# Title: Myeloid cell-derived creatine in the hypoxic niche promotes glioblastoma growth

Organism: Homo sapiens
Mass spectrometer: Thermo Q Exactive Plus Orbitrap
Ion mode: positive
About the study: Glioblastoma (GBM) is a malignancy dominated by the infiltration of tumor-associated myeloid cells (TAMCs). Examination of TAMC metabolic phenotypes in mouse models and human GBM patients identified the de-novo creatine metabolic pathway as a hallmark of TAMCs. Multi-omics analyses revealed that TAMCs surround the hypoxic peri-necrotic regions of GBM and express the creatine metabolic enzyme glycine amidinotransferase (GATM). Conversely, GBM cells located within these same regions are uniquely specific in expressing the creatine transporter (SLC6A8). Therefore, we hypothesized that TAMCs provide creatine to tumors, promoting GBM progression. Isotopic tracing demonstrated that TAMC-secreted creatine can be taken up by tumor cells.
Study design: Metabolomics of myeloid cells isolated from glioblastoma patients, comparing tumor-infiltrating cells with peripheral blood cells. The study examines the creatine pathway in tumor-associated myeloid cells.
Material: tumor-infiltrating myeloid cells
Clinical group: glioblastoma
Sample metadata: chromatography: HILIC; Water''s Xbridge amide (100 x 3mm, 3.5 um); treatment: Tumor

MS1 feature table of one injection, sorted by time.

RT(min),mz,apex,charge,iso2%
2.26,182.0923,1.7e4,-,-
2.26,167.0894,1.6e4,-,-
2.26,185.1284,1.5e4,-,-
2.26,146.0269,1.4e4,-,-
2.26,160.9012,1.1e4,-,-
2.26,112.1120,8.7e3,-,-
2.29,83.0337,2.1e4,-,-
2.29,180.9783,1.7e4,-,-
2.29,488.3578,1.7e4,-,-
2.29,339.0173,1.4e4,-,-
2.32,127.0866,5.3e4,-,-
2.32,208.0811,1.8e4,-,-
2.32,457.3032,1.5e4,-,-
2.32,147.1685,1.3e4,-,-
2.32,159.0916,1.3e4,-,-
2.32,134.1063,1.2e4,-,-
2.32,71.0685,1.0e4,-,-
2.35,83.0398,1.9e4,-,-
2.35,105.1104,1.6e4,-,-
2.35,94.9296,1.6e4,-,-
2.35,121.0589,1.5e4,-,-
2.39,183.1240,2.1e4,-,-
2.39,149.0709,1.4e4,-,-
2.39,139.0501,9.3e3,-,-
2.42,89.0706,3.1e4,-,-
2.42,80.0324,2.5e4,-,-
2.42,82.0523,1.8e4,-,-
2.42,225.0891,1.6e4,-,-
2.42,80.9868,1.4e4,-,-
2.42,448.3494,1.3e4,-,-
2.42,204.0865,1.0e4,-,-
2.45,80.9479,6.7e4,-,-
2.45,98.9187,6.5e4,-,-
2.45,121.9743,5.3e4,-,-
2.45,476.3059,2.7e4,-,-
2.45,244.7868,2.7e4,-,-
2.45,83.0810,2.1e4,-,-
2.45,75.0634,1.8e4,-,-
2.45,87.0998,1.8e4,-,-
2.45,260.7608,1.8e4,-,-
2.45,134.1175,1.4e4,-,-
2.45,154.0972,1.3e4,-,-
2.45,254.9607,1.2e4,-,-
2.45,308.0636,1.2e4,-,-
2.47,106.0525,3.5e4,-,-
2.47,154.8803,2.1e4,-,-
2.47,208.0249,1.8e4,-,-
2.47,200.1644,1.7e4,-,-
2.47,166.1074,1.6e4,-,-
2.51,112.8956,3.4e5,-,-
2.51,124.0237,5.8e4,-,-
2.51,83.0340,2.4e4,-,-
2.51,83.0874,2.3e4,-,-
2.51,120.0807,2.2e4,-,-
2.51,366.9750,2.2e4,-,-
2.51,202.0557,1.7e4,-,-
2.51,240.1440,1.6e4,-,-
2.51,228.8129,1.6e4,-,-
2.51,394.2890,1.4e4,-,-
2.51,115.0946,1.3e4,-,-
2.51,541.2619,1.3e4,-,-
2.51,219.9464,1.1e4,-,-
2.51,161.0919,9.2e3,-,-
2.54,83.0581,1.1e5,-,-
2.54,83.0693,2.6e4,-,-
2.54,129.1385,2.5e4,-,-
2.54,97.0396,2.3e4,-,-
2.54,124.0393,1.4e4,-,-
2.54,138.0549,1.4e4,-,-
2.54,167.0927,1.4e4,-,-
2.54,81.0525,1.1e4,-,-
2.57,124.0756,2.0e4,-,-
2.57,223.9989,1.9e4,-,-
2.57,92.0597,1.5e4,-,-
2.61,89.0709,2.4e4,-,-
2.61,151.1230,1.2e4,-,-
2.64,83.0403,1.6e4,-,-
2.64,142.1226,1.5e4,-,-
2.64,98.0601,1.5e4,-,-
2.64,61.0480,1.1e4,-,-
2.67,533.3502,3.9e5,-,-
2.67,440.2675,3.9e5,-,-
2.67,513.2529,3.8e5,1,-
2.67,535.2348,1.1e5,-,-
2.67,66.0339,9.1e4,-,-
2.67,571.3061,6.0e4,-,-
2.70,504.3224,7.2e4,-,-
2.73,701.4079,4.7e5,1,-
2.73,585.3585,1.5e5,1,-
2.73,711.4930,1.4e5,-,-
2.73,83.0630,9.6e4,-,-
2.73,508.3189,2.6e4,-,-
2.77,679.3618,4.6e5,1,-
2.77,862.5558,4.4e5,1,-
2.77,675.2595,3.9e5,1,-
2.77,564.4289,3.9e5,-,-
2.77,637.3026,3.2e5,1,-
2.77,72.7026,3.1e5,-,-
2.77,553.3898,2.6e5,1,-
2.77,642.4357,2.6e5,-,-
